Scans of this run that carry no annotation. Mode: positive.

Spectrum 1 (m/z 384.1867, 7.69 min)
major | 272.0722; 248.9341; 345.1808; 141.9720; 119.9283; 206.9599; 325.2104; 204.0184; 244.0625; 382.1880; 273.0675; 364.4114; 119.0841; 312.2274; 319.1621; 118.8410; 119.9654; 310.8713; 131.9964; 221.1421; 279.7604; 316.8338

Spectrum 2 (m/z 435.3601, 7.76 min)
major | 239.1505; 240.1582; 133.0842; 369.2871; 247.1674; 241.2532; 177.1105; 319.2262; 126.0129; 195.1272; 229.9477; 397.3471; 248.1709; 248.2030; 283.2649; 286.2812; 433.1642; 176.0856; 134.0947; 144.1072; 198.2293; 228.9528

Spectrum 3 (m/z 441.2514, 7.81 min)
major | 441.2566; 178.1224; 372.3033; 399.2019; 439.1622; 347.6628; 396.8631; 399.3292
minor | 142.9388; 421.3938; 167.1070; 175.0096; 201.0894; 326.2521; 439.3541; 144.9446; 157.8028; 394.9068; 208.0982; 339.3336; 151.0705; 352.2686

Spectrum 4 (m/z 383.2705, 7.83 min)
major | 381.2622; 368.8322; 313.2130; 109.0967; 381.2060; 251.1940; 314.2071; 145.0405; 317.1280; 266.2974; 368.3851; 326.2594; 270.3139; 377.0266; 333.3547; 307.2673; 208.1270; 87.8800; 354.3750; 212.7639; 349.2903
minor | 221.0741

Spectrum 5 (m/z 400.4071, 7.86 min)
major | 377.7151; 357.2022; 346.7249; 384.4056; 338.3886; 90.0616; 294.2826; 292.2682; 171.1372; 263.2565; 215.0405; 283.2537; 382.4063; 352.3973; 176.1227; 200.0129; 398.3160; 360.6940; 123.1120

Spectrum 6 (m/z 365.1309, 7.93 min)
major | 365.1357
minor | 226.9622; 294.0911; 192.0984; 161.0143; 164.9527; 284.0914; 325.2068; 363.2838; 363.2041; 363.3445; 288.2564; 363.1738; 288.3578; 347.2101

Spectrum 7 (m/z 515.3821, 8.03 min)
major | 257.2516; 137.1380; 239.2452; 491.2931; 410.9873; 187.1161; 481.4040; 399.2765; 263.8994; 214.1074; 435.2380; 198.0696; 453.3015; 501.9781; 399.7391; 497.3749; 513.3197; 127.9620; 442.7652; 477.8341; 276.2693; 494.8995

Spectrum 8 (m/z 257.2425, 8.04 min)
major | 201.1826; 95.0860; 111.0806; 139.1099; 149.1344; 241.1516; 163.1462; 173.1871; 249.8960; 104.0751; 207.2407; 131.1084

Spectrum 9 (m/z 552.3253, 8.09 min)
major | 471.3638; 518.3375; 518.8431; 472.3644; 519.3444; 549.8557; 210.1184
minor | 549.3802; 550.3699; 550.6763; 549.3340; 344.7627; 529.3324; 549.8265; 241.1419; 299.1779; 381.2776; 500.6582; 447.4717; 527.6531; 529.8500; 548.6673

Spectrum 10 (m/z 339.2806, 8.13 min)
major | 337.1072; 109.0904; 112.0707; 89.9236; 284.0913; 224.0044; 238.0459; 336.8996; 337.1542; 325.8315; 231.0353; 280.0333; 286.9398; 296.3000; 337.2285; 256.0529; 301.2057; 257.1560
minor | 100.1054; 267.7575; 337.7221; 205.0116

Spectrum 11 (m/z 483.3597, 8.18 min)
major | 452.3052; 239.2358; 480.5481; 166.0845; 452.8021; 150.0959; 240.2326; 171.1020; 339.2858; 95.0840; 242.7830; 441.3044; 367.3733; 97.0994; 235.0430; 227.1272; 228.1312; 394.4124; 451.3497; 149.1367; 189.1114; 481.2639

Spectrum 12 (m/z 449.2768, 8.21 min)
major | 381.2995; 382.2982; 163.8170; 376.9605
minor | 155.1015; 208.7906; 447.3026; 203.1010; 259.0169; 403.2661; 261.1868; 315.2307; 384.3112; 384.1512; 447.3489; 219.0690; 244.2053; 383.2662; 226.9482; 378.0008; 383.3130; 439.3287

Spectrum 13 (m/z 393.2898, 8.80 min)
major | 149.0248; 150.0268; 204.0895; 207.9662; 289.2847; 258.0348; 175.1440; 273.7707; 280.1626; 167.0345; 219.2048; 150.0790; 253.1980; 147.1117; 371.8351; 391.0679; 301.1784; 302.3159; 342.3026; 168.0372; 241.0959; 222.8325

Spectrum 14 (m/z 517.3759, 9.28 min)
major | 515.3610; 226.9515; 233.1148; 234.1133; 300.0706; 509.9424; 515.4451; 380.8934; 235.1407; 278.1084; 515.3289; 162.9445; 242.9258; 312.8854; 224.0403; 233.2310; 506.4875; 425.8508
minor | 501.3494; 91.9774; 500.4540

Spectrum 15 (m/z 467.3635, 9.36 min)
major | 467.3691; 175.1228; 219.2725
minor | 429.3742; 465.4501; 95.0821; 425.3540; 410.0635; 447.3795; 462.4791; 430.9176; 152.0996; 429.3160; 465.3900; 362.9120; 254.1075; 226.9573

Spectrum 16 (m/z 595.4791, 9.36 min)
major | 595.4863; 593.4495; 592.4850; 593.4970; 173.1555; 233.1579; 255.1585; 294.9367; 305.1913; 347.2138; 528.8887
minor | 224.9289; 315.2803; 374.8730; 184.8792; 519.4290; 256.1581; 269.2403; 336.9289; 140.1847; 412.1216; 558.9042

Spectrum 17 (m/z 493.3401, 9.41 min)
major | 423.0660; 491.3055; 451.3493; 491.4511; 382.3004; 223.1680; 328.2576; 460.7981; 360.8936; 491.3673; 423.3158; 327.2590; 491.2746; 303.2262; 350.2241; 473.0508

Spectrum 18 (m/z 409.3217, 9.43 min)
major | 409.3277
minor | 257.7976; 250.1755; 376.9833; 341.0546; 228.9522; 226.9629; 347.7289; 321.3591; 374.9071; 366.9493

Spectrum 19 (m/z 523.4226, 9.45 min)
major | 523.4267
minor | 520.3742; 521.3162; 253.8784; 521.8799; 487.4124; 320.8452; 520.8597; 456.8239; 521.3726; 455.9565; 199.1657; 263.2005; 439.1525; 521.2344; 388.8498; 209.1152; 305.9733; 517.8003

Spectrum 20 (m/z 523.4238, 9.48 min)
major | 523.4299; 370.3615; 520.8649; 520.4199; 521.3717; 335.2386
minor | 320.8586; 457.3407; 518.5796; 171.1417; 386.2755; 520.3535; 508.4689; 480.0844; 490.4524; 231.1860; 235.1674; 367.0252; 505.4472; 507.8889; 511.8573; 321.8549

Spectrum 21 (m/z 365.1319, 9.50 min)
major | 365.1360; 226.9520; 158.9667
minor | 228.9490; 363.1952; 112.9233; 286.0733; 328.7941; 194.0919; 363.2438; 227.9683; 231.0166; 87.0254; 353.9318; 361.9827; 250.7926; 227.1336

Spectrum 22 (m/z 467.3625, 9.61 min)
major | 467.3692
minor | 465.8368; 388.7764; 352.8030; 127.9529; 421.4346; 420.9036; 433.3423; 394.1320; 280.7700; 383.3172; 427.2854; 462.3081; 390.1708; 420.4260; 464.7549; 463.0230; 295.9406

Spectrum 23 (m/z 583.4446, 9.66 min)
major | 583.4532; 581.4797; 581.3838
minor | 469.3717; 579.8867; 581.0568; 581.8918; 337.6714; 226.9476; 255.2323; 256.2317; 181.0726; 537.2944; 421.0266; 473.2727; 577.4401; 580.4332; 489.2574; 312.8188; 149.1369; 307.3130; 380.9365

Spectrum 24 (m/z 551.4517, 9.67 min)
major | 142.9390; 511.2820; 532.3555; 549.3398; 443.3059; 548.5358; 144.9376; 528.3449; 549.4113; 268.9611; 513.2833; 398.8525; 481.4087; 538.9289; 529.2878; 235.1287; 543.1882; 298.3389; 430.8934; 472.8961; 175.1125; 549.8652

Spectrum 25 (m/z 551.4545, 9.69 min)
major | 549.4443; 461.5558; 226.9547; 261.0298; 188.9804; 531.7037; 532.6817; 532.0158; 255.2291; 362.9278; 511.2697; 515.3507; 520.3782; 549.3986; 534.4794; 547.5434; 430.9100; 493.5283; 282.9624; 540.4733

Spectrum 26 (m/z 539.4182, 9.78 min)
major | 539.4255
minor | 268.9966; 135.0043; 537.4360; 536.7496; 365.1260; 270.9785; 537.2385; 537.7599; 122.1025; 365.2554; 336.9510; 333.9472; 337.8503; 537.5015; 323.1713; 336.9144; 524.1757; 524.4992; 226.9514; 419.2637; 432.9280

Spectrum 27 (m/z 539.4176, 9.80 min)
major | 336.9236; 536.8571; 537.0404; 359.3871; 405.8548; 304.1945; 320.8713; 423.7302; 174.9360; 200.9569; 205.0831; 379.9231; 200.1789; 283.1698; 226.9545; 247.8520; 453.3100; 358.1807; 404.9122; 438.3245; 504.3712; 536.3903

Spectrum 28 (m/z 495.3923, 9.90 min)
major | 226.9524; 158.9574; 363.9515; 472.8129; 493.3018; 447.9225; 457.8337; 307.1310; 361.2303; 446.8195
minor | 493.2045; 270.3103; 456.5569; 356.9308; 331.8842; 234.0734; 362.9250; 228.1161; 378.8293; 491.4954; 294.9414; 364.1908

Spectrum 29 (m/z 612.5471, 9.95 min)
major | 255.2326; 283.2614; 256.2313; 595.6061; 610.9905; 337.1116; 285.2825; 609.4958; 610.7347; 296.3035; 609.4169; 311.2994; 227.2092; 255.9669; 431.9097; 609.7464; 543.4100; 590.7247; 284.2658; 306.2980; 450.7747; 447.8961

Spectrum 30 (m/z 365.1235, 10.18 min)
major | 356.6716; 307.1451; 233.2400; 158.9650; 230.9356; 360.4366; 361.2457; 310.3696

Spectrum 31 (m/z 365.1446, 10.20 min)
major | 214.9176; 226.9513; 155.1810; 273.9583; 160.1366; 234.8904; 271.1194; 201.1430; 205.9189; 360.9204; 191.8722; 310.0506

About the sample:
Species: Homo sapiens
Mass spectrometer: maXis
Extract: ethanol-water (1:1)
Clinical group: healthy
Method: electrospray ionization (positive), C18 reverse phase, maXis Impact
Material: skin swab
Dataset: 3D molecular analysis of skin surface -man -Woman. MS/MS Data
